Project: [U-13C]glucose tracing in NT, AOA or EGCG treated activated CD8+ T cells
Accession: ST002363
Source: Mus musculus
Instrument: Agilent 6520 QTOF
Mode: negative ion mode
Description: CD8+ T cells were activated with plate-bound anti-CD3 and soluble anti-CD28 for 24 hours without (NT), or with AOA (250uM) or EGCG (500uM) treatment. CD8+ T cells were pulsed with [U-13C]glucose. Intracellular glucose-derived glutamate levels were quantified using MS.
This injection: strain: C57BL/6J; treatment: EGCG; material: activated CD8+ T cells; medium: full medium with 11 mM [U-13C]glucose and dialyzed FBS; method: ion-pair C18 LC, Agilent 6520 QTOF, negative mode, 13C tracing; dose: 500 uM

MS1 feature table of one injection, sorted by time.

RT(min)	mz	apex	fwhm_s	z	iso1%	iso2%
8.70	982.991	1.1e3	15	-	-	-
8.71	226.969	1.7e3	2	-	-	-
8.73	258.915	1.7e3	14	-	-	-
8.74	102.950	2.8e3	17	-	-	-
8.74	240.909	2.6e3	14	-	-	-
8.74	336.858	1.4e3	10	-	-	-
8.75	196.893	1.8e3	9	-	-	-
8.75	620.121	1.5e3	14	-	-	-
8.77	619.117	2.6e3	14	-	-	-
8.78	168.836	1.3e3	5	-	-	-
8.79	170.832	1.8e3	6	-	-	-
8.79	621.122	1.2e3	9	-	-	-
8.80	617.111	1.4e3	14	-	-	-
8.80	172.830	1.4e3	6	-	-	-
8.80	552.973	3.5e3	104	-	-	-
8.80	618.113	1.1e3	6	-	-	-
8.82	963.411	2.0e3	3	-	-	-
8.83	553.976	1.3e3	45	-	-	-
8.84	196.893	1.6e3	5	-	-	-
8.85	69.068	1.3e3	11	-	-	-
8.86	164.954	1.5e3	10	-	-	-
8.86	189.931	3.7e3	3	-	-	-
8.87	145.941	2.6e3	3	-	-	-
8.88	238.859	1.2e3	10	-	-	-
8.91	226.925	2.3e3	7	-	-	-
8.91	126.880	1.8e3	9	-	-	-
8.91	576.088	1.1e3	5	-	-	-
8.92	172.867	1.8e3	8	-	-	-
8.92	208.916	1.5e3	8	-	-	-
8.92	176.960	1.1e3	2	-	-	-
8.93	320.886	4.0e3	11	1	13	-
8.93	372.901	3.2e3	8	-	-	-
8.93	294.888	2.2e3	6	-	-	-
8.93	180.905	1.6e3	11	-	-	-
8.93	130.966	3.1e3	10	-	-	-
8.93	206.972	1.5e3	4	-	-	-
8.94	166.924	1.5e3	12	-	-	-
8.94	440.867	1.4e3	2	-	-	-
8.94	564.827	1.3e3	5	-	-	-
8.94	128.878	1.1e3	9	-	-	-
8.94	434.871	4.2e3	5	-	-	-
8.94	502.858	2.0e3	6	-	-	-
8.94	450.844	1.8e3	6	1	17	22
8.94	305.917	1.1e3	6	-	-	-
8.95	310.923	1.5e3	6	-	-	-
8.95	164.929	4.5e3	9	-	-	-
8.96	180.903	1.5e3	2	-	-	-
8.96	248.897	1.4e3	7	-	-	-
8.97	242.943	4.3e3	16	-	-	-
8.97	175.959	2.2e3	10	-	-	-
9.01	310.871	1.6e3	4	-	-	-
9.02	180.907	1.3e3	2	-	-	-
9.03	226.924	1.8e3	6	-	-	-
9.06	164.932	3.2e3	9	-	-	-
9.08	69.069	1.1e3	6	-	-	-
9.08	625.186	1.1e3	1	-	-	-
9.10	576.084	2.5e3	23	-	-	-
9.10	180.906	1.2e3	2	-	-	-
9.10	226.923	1.5e3	9	-	-	-
9.14	226.926	1.3e3	2	-	-	-
9.14	204.968	1.4e3	23	-	-	-
9.15	230.956	1.4e3	3	-	-	-
9.16	372.899	1.2e3	4	-	-	-
9.16	248.902	1.1e3	11	-	-	-
9.19	230.957	1.2e3	1	-	-	-
9.25	164.934	2.3e3	2	-	-	-
9.26	164.939	1.6e3	4	-	-	-
9.31	164.941	1.6e3	5	-	-	-
9.31	164.938	1.7e3	1	-	-	-
9.32	152.978	1.2e3	11	-	-	-
9.37	626.263	2.2e3	4	-	-	-
9.38	304.914	1.7e3	17	-	-	-
9.38	204.965	1.5e3	6	-	-	-
9.43	164.941	1.7e3	4	-	-	-
9.47	240.909	1.3e3	13	-	-	-
9.48	164.940	1.6e3	2	-	-	-
9.60	69.069	1.2e3	2	-	-	-
9.62	164.943	2.1e3	9	-	-	-
9.63	204.966	1.3e3	5	-	-	-
9.64	178.979	1.2e3	11	-	-	-
9.67	204.963	1.3e3	4	-	-	-
9.69	563.918	1.3e3	30	1	44	-
9.72	240.910	1.3e3	10	-	-	-
9.74	619.118	1.1e3	23	-	-	-
9.74	304.912	1.3e3	14	-	-	-
9.76	164.939	1.5e3	3	-	-	-
9.77	164.941	1.5e3	3	-	-	-
9.77	204.964	1.2e3	7	-	-	-
9.77	102.952	1.2e3	5	-	-	-
9.78	178.977	1.2e3	5	-	-	-
9.80	178.980	1.2e3	4	-	-	-
9.83	563.919	1.4e3	22	-	-	-
9.86	164.941	1.6e3	4	-	-	-
9.89	304.914	1.2e3	11	-	-	-
9.92	242.943	2.1e3	41	-	-	-
9.95	69.069	1.1e3	13	-	-	-
9.97	204.965	1.1e3	5	-	-	-
9.99	164.942	1.4e3	2	-	-	-
9.99	204.962	1.2e3	7	-	-	-
10.04	256.956	1.1e3	3	-	-	-
10.06	164.944	1.5e3	2	-	-	-
10.06	102.953	1.3e3	30	-	-	-
10.07	256.953	1.3e3	5	-	-	-
10.09	164.939	1.5e3	1	-	-	-
10.11	304.914	1.1e3	16	-	-	-
10.11	152.978	1.9e3	49	-	-	-
10.19	563.918	1.5e3	4	-	-	-
10.21	164.942	1.5e3	3	-	-	-
10.23	204.965	1.5e3	37	-	-	-
10.25	164.942	1.4e3	4	-	-	-
10.31	304.914	1.2e3	14	-	-	-
10.39	164.939	1.6e3	11	-	-	-
10.45	240.911	1.2e3	22	-	-	-
10.47	154.973	3.0e3	107	-	-	-
10.61	304.914	1.2e3	6	-	-	-
10.64	240.913	1.3e3	3	-	-	-
10.66	130.966	1.3e3	17	-	-	-
10.69	242.943	2.3e3	23	-	-	-
10.70	204.965	1.3e3	12	-	-	-
10.71	304.913	1.5e3	5	-	-	-
10.71	240.909	1.1e3	5	-	-	-
10.78	238.859	1.8e3	9	-	-	-
10.79	170.870	1.4e3	15	-	-	-
10.79	304.914	1.6e3	12	-	-	-
10.83	226.921	1.4e3	9	-	-	-
10.85	164.940	1.8e3	16	-	-	-
10.95	619.117	1.3e3	16	1	37	-
